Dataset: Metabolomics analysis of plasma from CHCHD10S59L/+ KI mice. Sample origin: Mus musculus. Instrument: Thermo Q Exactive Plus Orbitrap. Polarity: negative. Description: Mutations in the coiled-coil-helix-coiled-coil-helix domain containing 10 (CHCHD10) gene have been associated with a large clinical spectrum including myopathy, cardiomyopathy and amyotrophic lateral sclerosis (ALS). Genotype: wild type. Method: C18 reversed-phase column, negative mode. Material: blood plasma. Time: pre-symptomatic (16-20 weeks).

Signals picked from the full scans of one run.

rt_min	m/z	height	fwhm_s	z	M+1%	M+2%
0.02	482.790	9.7e5	2	-	-	-
0.24	112.984	1.8e7	1	1	2	-
0.24	68.994	5.5e6	1	-	-	-
0.37	134.894	1.2e6	22	-	-	-
0.43	118.926	1.2e6	9	-	-	-
0.50	117.927	5.0e6	21	-	-	-
0.52	99.925	2.1e6	22	-	-	-
0.56	118.926	1.4e6	12	-	-	-
0.56	116.927	4.3e7	21	-	-	-
0.56	114.933	2.2e6	20	-	-	-
0.57	235.926	1.1e7	22	-	-	-
0.59	261.851	3.9e6	18	-	-	-
0.60	352.854	3.5e6	18	-	-	-
0.60	378.779	9.9e5	16	-	-	-
0.61	207.931	7.9e6	22	-	-	-
0.61	309.857	1.0e6	19	-	-	-
0.63	230.909	1.2e6	3	1	22	14
0.64	275.906	2.6e6	3	1	17	16
0.64	246.887	2.3e6	3	-	-	-
0.64	365.885	1.9e6	3	1	8	-
0.64	291.884	1.8e6	3	1	5	-
0.65	421.842	1.4e6	2	1	8	-
0.65	418.895	6.8e6	2	1	18	14
0.65	402.917	5.4e6	2	1	30	25
0.65	434.873	3.1e6	2	1	8	14
0.65	548.853	2.1e6	2	1	22	20
0.65	405.865	1.8e6	2	1	24	15
0.65	532.875	1.7e6	2	1	34	34
0.65	535.823	9.7e5	2	1	26	21
0.65	564.831	9.5e5	2	-	-	-
0.66	174.955	3.7e7	3	1	3	1
0.66	288.937	2.4e7	2	1	13	13
0.66	272.960	1.4e7	2	1	25	25
0.66	304.915	1.3e7	2	1	6	4
0.66	130.983	2.9e6	3	1	2	13
0.66	158.978	1.7e7	4	1	2	15
0.66	146.960	4.2e6	3	1	2	-
0.66	159.978	2.0e6	4	1	16	4
0.66	486.883	1.7e6	1	1	17	-
0.66	225.897	1.4e6	23	-	-	-
0.66	114.987	1.1e6	2	1	15	14
0.66	502.860	9.8e5	1	1	13	-
0.67	115.920	2.4e7	19	1	11	3
0.67	144.923	2.9e6	22	-	-	-
0.67	356.925	2.7e6	1	1	19	13
0.67	372.902	2.1e6	1	-	-	-
0.67	99.925	2.1e6	1	-	-	-
0.67	113.925	1.3e6	17	-	-	-
0.67	470.905	1.0e6	1	1	27	-
0.67	554.870	1.0e6	1	-	-	-
0.67	132.922	3.3e6	2	-	-	-
0.67	440.888	1.7e6	1	1	11	17
0.67	424.911	1.5e6	1	1	23	22
0.67	508.875	1.2e6	1	1	17	20
0.68	226.966	9.1e6	3	1	11	14
0.68	242.944	6.7e6	4	1	5	-
0.68	294.954	5.2e6	2	1	13	12
0.68	378.916	5.1e6	3	1	12	15
0.68	362.942	4.4e6	2	1	16	13
0.68	310.931	3.4e6	3	1	5	12
0.68	446.905	1.5e6	3	1	12	16
0.68	462.880	1.9e6	4	1	10	16
0.68	530.867	1.5e6	4	1	12	18
0.68	598.854	1.2e6	3	1	12	21
0.69	394.892	3.4e6	4	-	-	-
0.69	326.905	1.5e6	4	-	-	-
0.69	546.841	1.5e6	4	-	-	-
0.69	698.791	9.7e5	4	-	-	-
0.70	478.854	1.6e6	4	-	-	-
0.70	630.803	1.2e6	4	-	-	-
0.70	258.918	9.8e5	5	-	-	-
0.70	614.828	1.3e6	4	1	16	27
0.71	410.867	1.6e6	4	1	6	24
0.71	452.924	1.0e6	7	-	-	-
0.72	562.816	9.6e5	4	-	-	-
0.73	772.796	1.2e6	6	-	-	-
0.74	384.936	2.3e6	7	-	-	-
0.75	704.808	2.6e6	6	1	17	-
0.77	112.984	1.2e8	6	1	2	1
0.77	264.935	3.1e7	5	1	5	7
0.77	248.961	2.5e7	6	1	5	2
0.77	348.896	2.4e7	4	1	6	14
0.77	332.922	2.1e7	5	1	6	7
0.77	180.972	1.9e7	6	1	3	1
0.77	280.909	1.8e7	4	1	4	14
0.77	500.845	1.5e7	4	1	8	20
0.77	416.884	1.5e7	5	1	7	13
0.77	432.858	1.3e7	4	1	8	20
0.77	364.870	1.3e7	4	1	6	23
0.77	196.947	1.2e7	4	1	4	8
0.77	484.871	1.1e7	5	1	9	15
0.77	568.833	9.9e6	5	1	10	23
0.77	516.819	9.5e6	3	1	10	31
0.77	584.807	9.4e6	4	1	10	35
0.77	316.948	9.2e6	7	-	-	-
0.77	400.910	8.8e6	6	1	6	6
0.77	652.795	7.3e6	4	1	10	31
0.77	552.859	5.9e6	6	1	10	14
0.77	668.769	5.8e6	3	1	11	39
0.77	600.781	5.7e6	3	1	9	36
